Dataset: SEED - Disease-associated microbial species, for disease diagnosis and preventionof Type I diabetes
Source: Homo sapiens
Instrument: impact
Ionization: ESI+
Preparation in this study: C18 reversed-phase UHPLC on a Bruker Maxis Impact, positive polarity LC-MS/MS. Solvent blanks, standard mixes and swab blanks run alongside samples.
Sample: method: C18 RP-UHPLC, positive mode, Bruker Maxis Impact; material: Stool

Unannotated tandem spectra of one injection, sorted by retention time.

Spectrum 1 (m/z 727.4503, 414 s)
1) [89.0611,4]
2) [133.0884,7]
3) [144.0805,4]
4) [166.0939,4]
5) [177.1158,5]
6) [247.2100,6]
7) [291.2390,4]
8) [407.2131,3]
9) [451.2384,3]
10) [727.4504,100]

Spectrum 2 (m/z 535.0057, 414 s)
1) [89.0611,96]
2) [121.0673,41]
3) [133.0880,100]
4) [144.0795,68]
5) [177.1166,51]
6) [247.2125,59]
7) [291.2390,32]
8) [407.2124,84]
9) [451.2396,79]
10) [495.2665,56]

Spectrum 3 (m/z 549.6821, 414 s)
1) [89.0616,58]
2) [133.0887,100]
3) [144.0804,47]
4) [177.1157,54]
5) [247.2113,57]
6) [337.1131,78]
7) [407.2123,55]
8) [451.2387,65]
9) [495.2697,51]
10) [547.3903,95]

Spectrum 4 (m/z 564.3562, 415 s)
1) [89.0621,5]
2) [121.0673,5]
3) [133.0898,13]
4) [144.0801,5]
5) [177.1156,9]
6) [247.2118,7]
7) [451.2378,6]
8) [495.2663,7]
9) [561.4075,100]
10) [562.4137,38]

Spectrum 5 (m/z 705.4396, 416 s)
1) [89.0621,3]
2) [133.0890,6]
3) [144.0811,4]
4) [166.0953,3]
5) [177.1165,3]
6) [247.2112,4]
7) [291.2399,4]
8) [365.1448,36]
9) [366.1489,7]
10) [705.4399,100]

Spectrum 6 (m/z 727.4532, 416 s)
1) [89.0621,4]
2) [133.0894,8]
3) [144.0810,4]
4) [166.0949,4]
5) [177.1175,5]
6) [247.2125,6]
7) [291.2400,3]
8) [407.2151,3]
9) [451.2427,4]
10) [727.4527,100]

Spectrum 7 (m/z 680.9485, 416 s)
1) [89.0615,8]
2) [133.0896,12]
3) [144.0815,6]
4) [177.1168,9]
5) [247.2119,12]
6) [291.2408,9]
7) [337.1129,43]
8) [338.1177,8]
9) [365.1451,100]
10) [366.1486,18]

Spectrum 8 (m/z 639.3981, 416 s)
1) [133.0893,6]
2) [144.0810,4]
3) [166.0953,3]
4) [177.1166,4]
5) [247.2133,4]
6) [365.1468,5]
7) [407.2156,3]
8) [636.3924,5]
9) [636.8894,3]
10) [639.3984,100]

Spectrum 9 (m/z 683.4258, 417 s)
1) [89.0613,4]
2) [133.0890,6]
3) [247.2130,4]
4) [337.1137,4]
5) [338.1167,4]
6) [365.1446,8]
7) [366.1477,8]
8) [451.2391,4]
9) [680.4192,4]
10) [683.4257,100]

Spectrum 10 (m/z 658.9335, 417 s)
1) [89.0616,61]
2) [121.0683,28]
3) [133.0893,100]
4) [144.0804,43]
5) [166.0942,32]
6) [177.1167,53]
7) [247.2127,84]
8) [291.2382,47]
9) [407.2129,30]
10) [451.2384,35]

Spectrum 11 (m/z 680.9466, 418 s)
1) [89.0613,5]
2) [133.0890,14]
3) [144.0809,6]
4) [177.1168,8]
5) [247.2126,9]
6) [291.2405,8]
7) [337.1129,46]
8) [338.1157,8]
9) [365.1444,100]
10) [366.1471,23]

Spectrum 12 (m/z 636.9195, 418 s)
1) [89.0624,67]
2) [121.0674,32]
3) [133.0894,100]
4) [144.0806,54]
5) [166.0949,54]
6) [177.1166,75]
7) [247.2113,86]
8) [291.2393,47]
9) [407.2134,48]
10) [451.2420,36]

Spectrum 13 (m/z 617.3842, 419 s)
1) [89.0618,4]
2) [133.0894,5]
3) [177.1166,3]
4) [247.2131,4]
5) [337.1113,5]
6) [540.0179,8]
7) [558.0276,3]
8) [614.3745,5]
9) [614.8785,3]
10) [617.3839,100]

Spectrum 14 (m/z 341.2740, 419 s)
1) [105.0362,83]
2) [163.0793,66]
3) [164.0802,3]
4) [296.3098,4]
5) [341.2744,100]

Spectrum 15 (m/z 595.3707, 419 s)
1) [89.0617,3]
2) [133.0887,5]
3) [144.0800,2]
4) [177.1159,3]
5) [247.2118,4]
6) [407.2124,2]
7) [451.2408,3]
8) [592.3605,5]
9) [592.8632,3]
10) [595.3708,100]

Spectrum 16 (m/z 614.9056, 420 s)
1) [89.0616,36]
2) [121.0660,22]
3) [133.0893,100]
4) [166.0948,24]
5) [177.1166,44]
6) [247.2142,32]
7) [291.2386,24]
8) [337.1142,66]
9) [407.2149,22]
10) [451.2398,39]

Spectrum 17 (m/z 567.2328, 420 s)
1) [133.0895,2]
2) [233.0845,3]
3) [347.1182,17]
4) [348.1234,3]
5) [445.1929,13]
6) [446.1978,4]
7) [477.2349,2]
8) [495.2566,1]
9) [565.2944,2]
10) [567.2323,100]

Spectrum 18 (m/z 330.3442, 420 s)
1) [91.0557,7]
2) [105.0356,10]
3) [119.0884,100]
4) [120.0922,6]
5) [149.0632,36]
6) [212.2407,9]
7) [282.3221,22]
8) [294.3239,5]
9) [312.3334,36]
10) [313.3340,7]

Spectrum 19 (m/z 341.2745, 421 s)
1) [105.0353,65]
2) [107.0878,3]
3) [136.9325,3]
4) [142.1603,3]
5) [163.0795,75]
6) [228.9854,3]
7) [339.2265,3]
8) [341.2751,100]

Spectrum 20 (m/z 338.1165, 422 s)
1) [105.0367,29]
2) [338.1179,100]

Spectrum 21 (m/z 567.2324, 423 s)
1) [233.0820,4]
2) [347.1191,23]
3) [348.1227,6]
4) [445.1938,14]
5) [477.2392,5]
6) [495.2459,4]
7) [563.8764,6]
8) [564.3777,5]
9) [565.2947,8]
10) [567.2321,100]

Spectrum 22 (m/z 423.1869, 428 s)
1) [301.1473,30]
2) [302.1519,6]
3) [321.2171,11]
4) [339.2281,71]
5) [340.2328,10]
6) [357.2401,54]
7) [358.2434,5]
8) [375.2514,24]
9) [420.2910,12]
10) [423.1878,100]

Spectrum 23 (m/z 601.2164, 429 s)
1) [233.0842,15]
2) [234.0872,2]
3) [261.1171,1]
4) [265.2562,2]
5) [283.2686,2]
6) [381.1025,19]
7) [382.1065,4]
8) [479.1779,7]
9) [480.1812,2]
10) [601.2168,100]

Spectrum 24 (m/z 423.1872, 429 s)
1) [301.1478,31]
2) [302.1497,7]
3) [321.2157,13]
4) [339.2287,64]
5) [340.2311,8]
6) [357.2378,49]
7) [358.2426,6]
8) [375.2502,16]
9) [420.2878,13]
10) [423.1879,100]

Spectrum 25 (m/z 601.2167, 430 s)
1) [233.0840,21]
2) [234.0880,3]
3) [247.2490,1]
4) [265.2584,3]
5) [283.2695,3]
6) [381.1029,24]
7) [382.1056,6]
8) [479.1779,10]
9) [480.1813,3]
10) [601.2166,100]

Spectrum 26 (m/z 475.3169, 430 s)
1) [133.0885,4]
2) [333.1992,3]
3) [339.2357,4]
4) [345.2427,4]
5) [357.2390,4]
6) [375.2485,3]
7) [472.3092,15]
8) [472.8114,8]
9) [473.3560,47]
10) [475.3156,100]

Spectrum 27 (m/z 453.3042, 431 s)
1) [89.0602,2]
2) [133.0897,2]
3) [177.1164,4]
4) [251.0857,2]
5) [339.2282,4]
6) [340.2326,2]
7) [450.2943,17]
8) [450.7960,15]
9) [451.3002,5]
10) [453.3034,100]

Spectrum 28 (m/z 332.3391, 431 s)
1) [91.0554,81]
2) [105.0363,15]
3) [119.0891,6]
4) [149.0632,63]
5) [150.0686,5]
6) [232.1275,5]
7) [240.2743,98]
8) [241.2770,14]
9) [250.9414,6]
10) [332.3392,100]

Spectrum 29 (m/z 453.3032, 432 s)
1) [89.0622,6]
2) [133.0900,7]
3) [207.0570,3]
4) [333.1968,3]
5) [339.2313,3]
6) [419.2350,2]
7) [450.2960,19]
8) [450.7950,11]
9) [451.2992,3]
10) [453.3041,100]

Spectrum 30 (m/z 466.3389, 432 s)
1) [155.0142,5]
2) [294.3226,100]
3) [295.3252,25]
4) [312.3339,23]
5) [313.3360,6]
6) [392.3001,6]
7) [448.3326,6]
8) [463.3142,13]
9) [464.3156,9]
10) [466.3380,14]
